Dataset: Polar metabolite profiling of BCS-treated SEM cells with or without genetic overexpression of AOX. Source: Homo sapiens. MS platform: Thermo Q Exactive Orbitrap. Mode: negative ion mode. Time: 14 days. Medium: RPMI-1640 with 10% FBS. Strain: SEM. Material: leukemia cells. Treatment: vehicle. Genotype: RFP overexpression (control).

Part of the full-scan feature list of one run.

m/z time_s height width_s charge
534.122 597 2.7e5 4 -
392.056 597 2.5e5 4 -
260.992 597 1.2e5 3 -
568.129 597 1.0e5 6 -
274.000 597 9.1e4 7 -
307.064 597 1.3e6 10 1
393.048 597 1.3e6 4 1
155.992 597 6.7e5 24 -
112.988 597 5.5e5 15 -
175.033 597 4.2e5 4 -
347.039 597 2.6e5 4 -
175.036 597 1.6e5 12 -
362.993 597 1.3e5 9 -
193.035 597 1.2e5 15 -
185.118 597 9.4e4 164 -
489.074 597 7.5e4 10 -
546.099 597 6.4e4 10 -
525.036 599 2.5e5 13 -
473.080 599 2.1e5 10 1
197.057 599 1.3e5 10 -
129.024 599 1.1e5 6 -
226.083 599 1.1e5 3 -
365.084 599 9.5e4 12 -
146.025 599 9.3e4 9 -
198.060 599 8.3e4 30 -
125.024 599 8.3e4 6 -
260.071 599 7.5e4 7 -
364.037 600 6.8e4 12 -
218.030 600 5.2e5 24 -
675.072 600 2.0e5 6 -
98.025 600 1.6e5 90 -
177.092 600 1.0e5 21 -
398.057 600 9.3e4 4 -
249.061 600 7.0e4 13 -
426.042 600 6.8e4 7 -
459.065 600 6.6e4 9 -
363.033 602 6.9e5 9 -
127.999 602 3.1e5 49 -
152.980 602 2.4e5 25 -
208.046 602 1.3e5 13 -
100.012 602 1.3e5 22 -
717.066 602 9.6e4 9 -
135.971 602 9.5e4 9 -
381.045 603 4.6e5 10 1
475.066 603 6.8e5 12 1
431.076 603 6.7e5 16 1
164.056 603 6.0e5 21 -
566.114 603 2.9e5 13 1
408.058 603 1.4e5 16 -
294.993 603 1.3e5 25 -
413.066 603 1.2e5 12 1
147.077 603 9.9e4 16 -
457.056 603 7.5e4 13 -
83.014 605 1.1e6 13 -
71.014 605 7.5e5 7 -
425.003 605 5.6e5 18 1
443.013 605 5.6e5 18 1
384.050 605 4.9e5 17 -
112.012 605 2.8e5 22 -
584.124 605 2.6e5 15 1
427.958 605 1.8e5 15 -
539.000 605 1.3e5 10 -
361.039 605 1.2e5 21 -
191.089 605 1.0e5 18 -
129.058 605 8.0e4 10 -
122.033 605 7.6e4 9 -
423.058 605 7.0e4 21 -
86.025 605 6.9e4 15 -
159.103 605 6.6e4 7 -
250.986 605 6.4e4 12 -
428.057 606 1.4e6 18 -
130.998 606 3.9e5 24 -
520.990 606 2.6e5 14 1
129.014 606 1.6e5 10 -
129.024 606 1.5e5 15 -
339.057 606 1.5e5 13 -
617.032 606 1.4e5 10 -
602.134 606 1.1e5 12 1
487.020 606 9.2e4 15 -
395.968 608 1.1e6 4 -
257.981 608 3.8e5 4 -
599.019 608 9.0e4 9 1
586.992 608 8.3e4 6 -
251.017 608 8.0e4 21 -
635.044 608 7.4e4 10 -
409.099 608 6.8e4 24 -
175.017 608 1.5e5 15 -
227.961 608 1.1e5 9 -
505.030 608 1.1e5 13 -
130.014 608 1.0e5 15 -
439.012 608 8.8e4 12 -
185.987 608 8.1e4 24 -
146.025 608 8.0e4 9 -
436.054 608 7.9e4 4 -
441.049 609 3.1e5 15 -
461.024 609 1.4e5 15 -
89.024 609 1.1e6 33 -
390.036 609 1.1e6 17 -
71.014 609 7.8e5 9 -
429.058 609 4.6e5 16 1
423.039 609 4.2e5 18 -
217.016 609 2.7e5 21 -
211.034 609 2.7e5 16 -
502.980 609 2.0e5 18 -
346.056 609 1.3e5 12 -
364.056 609 1.2e5 9 -
395.026 609 1.2e5 18 -
428.951 609 8.8e4 15 -
346.046 609 8.7e4 12 -
213.001 609 8.7e4 7 -
441.068 609 7.5e4 11 -
84.009 609 6.9e4 12 -
347.043 611 3.0e5 9 1
365.053 611 5.3e5 9 1
405.029 611 2.2e5 18 -
343.029 611 1.8e5 18 1
281.028 611 1.5e5 18 -
393.037 611 1.2e5 18 -
447.992 611 8.1e4 10 -
103.040 611 8.1e4 19 -
109.040 611 6.9e4 10 -
112.988 612 5.2e5 9 -
183.971 612 1.2e5 16 -
385.051 612 1.0e5 7 -
323.028 612 9.4e4 9 -
152.035 612 9.2e4 33 -
640.031 612 8.8e4 12 -
157.014 612 8.4e4 12 -
129.058 612 7.1e4 6 -
820.086 614 1.7e5 7 -
78.959 614 1.3e5 7 -
258.038 614 9.8e4 7 -
134.047 614 6.9e4 26 -
466.001 614 6.9e4 9 -
481.039 615 1.9e5 11 2
504.009 615 8.9e4 12 -
302.533 615 6.6e5 9 2
424.042 615 3.8e5 18 -
143.071 615 2.0e5 168 -
197.995 615 1.6e5 12 -
320.062 615 1.2e5 24 1
149.045 615 1.1e5 51 -
169.087 615 1.1e5 152 -
381.542 615 1.1e5 9 -
213.186 615 1.0e5 75 -
313.004 615 1.0e5 11 -
253.050 615 1.0e5 8 -
361.018 615 1.0e5 8 -
135.045 615 8.4e4 35 -
379.030 615 6.8e4 15 -
586.991 615 6.8e4 11 -
335.042 615 6.5e4 5 -
257.981 617 4.7e5 3 -
408.031 617 1.4e5 15 -
628.059 617 1.2e5 13 1
116.080 617 7.4e4 11 -
368.008 618 9.6e4 11 -
425.038 618 1.4e6 18 1
613.143 618 2.2e5 9 1
390.981 618 8.2e4 9 -
365.009 618 8.1e4 15 1
154.981 618 7.1e4 9 -
139.004 620 6.4e4 18 -
407.027 621 1.1e6 14 -
341.073 621 4.5e5 25 -
95.980 621 1.8e5 170 -
93.019 621 1.1e5 76 -
417.052 621 9.6e4 11 -
185.987 621 8.8e4 38 -
126.020 621 7.1e4 11 -
233.011 621 6.9e4 11 -
372.971 621 6.9e4 10 -
105.019 623 1.1e6 71 -
257.981 623 7.5e5 3 1
423.022 623 6.7e5 8 1
406.031 623 3.2e5 17 -
755.080 623 2.4e5 11 1
175.033 623 2.0e5 8 -
422.026 623 1.7e5 8 -
138.986 623 1.4e5 12 -
307.988 623 1.1e5 6 -
229.986 623 9.2e4 3 -
377.034 623 9.0e4 10 1
350.975 623 7.3e4 9 -
440.998 623 7.2e4 18 -
351.057 623 7.0e4 4 -
154.003 623 6.9e4 14 -
359.043 623 6.8e4 5 -
308.981 623 6.5e4 6 -
260.992 623 6.4e4 12 -
415.036 624 1.8e5 6 1
602.986 624 1.0e5 4 -
421.024 624 1.3e5 12 -
399.042 624 9.1e4 11 -
100.985 624 7.4e4 44 -
183.103 624 7.1e4 65 -
153.990 624 6.5e4 14 -
459.001 626 7.1e4 8 -
228.996 626 3.0e5 14 1
197.977 626 1.8e5 17 -
437.019 626 1.7e5 8 -
579.962 626 1.1e5 12 -
76.012 626 1.0e5 9 -
146.025 626 8.2e4 46 -
381.006 626 6.5e4 9 -
578.960 629 2.6e5 19 -
197.999 629 7.8e4 6 -
306.985 630 1.4e6 3 -
364.991 630 5.2e5 3 1
112.988 630 3.5e5 6 -
229.986 630 2.4e5 3 -
151.994 630 1.9e5 61 -
350.975 630 1.7e5 3 -
175.031 630 1.3e5 14 -
197.912 630 8.7e4 29 -
174.963 630 6.9e4 45 -
201.004 632 3.2e5 21 -
294.083 632 2.1e5 32 -
339.057 632 7.5e4 24 -
381.981 633 4.1e5 11 1
106.996 634 4.4e5 72 -
103.004 634 3.1e5 12 -
197.996 634 2.3e5 21 -
140.012 634 7.8e4 14 -
124.040 634 6.9e4 18 -
260.992 635 3.3e5 8 -
395.020 635 2.3e5 8 -
366.068 635 1.6e5 37 -
416.946 635 8.7e4 6 -
278.998 635 7.7e4 14 -
192.963 635 1.2e5 14 -
174.017 635 1.1e5 11 -
229.012 635 9.8e4 4 -
219.968 635 9.1e4 24 -
135.945 635 8.5e4 128 -
100.040 635 8.0e4 26 -
175.086 635 7.2e4 11 -
198.004 635 7.1e4 6 -
138.015 635 7.0e4 14 -
168.984 635 6.6e4 26 -
152.989 637 1.4e6 14 1
364.991 637 1.3e6 6 1
123.999 637 9.5e5 76 -
138.986 637 7.4e5 6 -
229.986 637 4.8e5 3 -
570.998 637 4.2e5 5 -
375.038 637 3.2e5 12 1
350.975 637 3.2e5 5 -
112.988 637 3.1e5 6 -
359.043 637 3.0e5 6 -
276.987 637 2.3e5 6 -
426.936 637 2.2e5 6 -
197.977 637 2.1e5 12 -
175.033 637 2.0e5 18 -
175.017 637 1.8e5 12 -
275.979 637 1.2e5 5 -
568.982 637 1.2e5 6 -
273.976 637 1.1e5 6 -
303.975 637 8.7e4 5 -
395.174 637 8.7e4 6 -
135.971 637 8.5e4 14 -
321.000 637 8.0e4 8 -
193.008 637 7.8e4 55 -
284.041 637 7.7e4 12 -
253.002 637 7.0e4 9 -
492.940 637 6.7e4 9 -
361.023 638 2.4e5 9 -
393.048 638 1.6e5 12 -
351.057 638 1.5e5 6 -
323.062 638 1.3e5 26 -
374.041 638 7.8e4 11 -
365.036 638 7.2e5 21 1
172.025 638 2.3e5 11 -
78.959 638 1.1e5 9 -
105.019 640 1.1e6 21 1
201.038 640 3.1e5 14 -
86.025 640 1.1e5 20 -
217.030 640 6.9e4 9 -
333.059 641 5.7e5 8 -
363.074 641 1.4e5 9 -
359.119 641 3.5e5 8 1
259.022 641 2.5e5 11 -
239.077 641 2.5e5 12 -
215.033 641 2.2e5 11 -
367.105 641 2.1e5 8 1
397.080 641 1.9e5 9 1
283.030 641 1.9e5 10 -
349.041 641 1.8e5 13 -
277.033 641 1.7e5 9 1
177.004 641 1.2e5 15 -
261.109 641 1.1e5 9 -
177.040 641 1.0e5 46 -
141.019 641 9.0e4 17 -
229.035 641 8.8e4 9 -
123.009 641 8.4e4 46 -
201.113 641 7.5e4 119 -
205.052 641 6.9e4 9 -
321.063 642 1.3e6 7 1
395.064 642 3.0e5 7 -
351.038 642 2.8e5 9 -
379.068 642 2.3e5 11 -
365.053 642 2.0e5 6 -
314.965 642 9.2e4 9 -
161.045 643 1.0e6 12 1
333.027 643 4.5e5 9 1
320.067 643 3.5e5 7 -
236.988 643 2.7e5 9 -
133.009 643 2.0e5 11 -
125.024 643 1.6e5 12 -
221.060 643 1.4e5 9 -
315.016 643 1.4e5 8 -
170.994 643 1.4e5 14 -
174.947 643 1.2e5 14 -
179.048 643 1.2e5 8 -
319.011 643 1.1e5 8 -
332.030 643 1.1e5 9 -
219.036 643 1.0e5 8 -
285.019 643 1.0e5 6 -
179.063 643 9.9e4 8 -
394.068 643 9.9e4 7 -
132.973 643 9.2e4 11 -
350.041 643 9.0e4 9 -
357.027 643 8.1e4 11 -
305.032 643 6.5e4 9 -
299.015 644 2.1e5 11 -
216.928 644 1.4e5 12 -
159.030 644 8.7e4 12 -
127.076 644 8.5e4 52 -
225.061 644 8.0e4 9 -
176.936 644 8.0e4 11 -
194.946 644 7.7e4 12 -
317.032 645 9.7e5 11 1
316.036 645 2.2e5 11 -
308.992 645 9.0e4 6 -
96.969 646 1.6e6 6 -
275.021 646 7.2e5 6 1
71.014 646 3.2e5 17 -
274.025 646 2.3e5 5 -
133.018 646 1.7e5 11 -
303.035 646 9.4e4 14 1
345.058 646 8.3e4 11 -
143.035 646 6.9e4 18 -
133.021 646 6.8e4 6 -
307.030 647 2.8e5 12 -
273.073 647 1.4e5 9 1
173.082 647 1.0e5 116 -
197.973 647 8.9e4 14 -
133.054 647 7.3e4 6 -
275.041 647 7.1e4 6 -
164.035 647 6.7e4 15 -
113.061 647 6.4e4 18 -
154.995 647 6.4e4 14 -
112.999 647 6.4e4 37 -
309.046 649 3.2e5 13 -
197.977 649 1.9e5 8 -
197.995 649 1.9e5 6 -
321.047 649 8.7e4 14 -
199.097 649 8.6e4 119 -
125.002 649 7.2e4 62 -
257.981 650 1.6e6 2 1
364.991 650 1.0e6 3 1
380.064 650 4.3e5 21 -
293.176 650 2.8e5 174 -
260.992 650 2.4e5 3 -
570.998 650 2.4e5 6 -
564.963 650 2.0e5 3 -
492.941 650 1.5e5 3 -
426.936 650 1.5e5 3 -
350.976 650 1.2e5 3 -
276.987 650 1.1e5 3 -
321.985 650 8.8e4 4 -
398.960 650 8.2e4 5 -
568.983 650 7.4e4 5 -
416.946 650 7.4e4 6 -
168.991 650 3.7e5 11 -
78.959 650 1.6e5 8 -
116.983 650 1.0e5 23 -
197.911 650 8.7e4 8 -
349.022 652 3.8e5 15 -
88.988 652 2.1e5 60 -
193.035 652 1.4e5 11 -
153.990 652 7.3e4 11 -
381.068 652 6.7e4 21 1
391.033 653 9.3e5 5 1
390.036 653 2.6e5 5 -
389.017 653 1.1e5 6 -
407.027 653 6.1e5 37 -
425.038 653 4.5e5 8 1
445.053 653 2.2e5 9 1
108.003 653 2.1e5 18 -
393.012 653 1.7e5 5 -
348.026 653 1.2e5 8 -
480.982 653 1.2e5 16 -
424.041 653 1.1e5 6 -
197.914 653 8.7e4 6 -
377.013 655 1.6e5 6 -
129.056 655 1.9e5 139 -
326.974 655 1.7e5 11 -
289.033 655 1.4e5 13 -
205.160 655 1.1e5 95 -
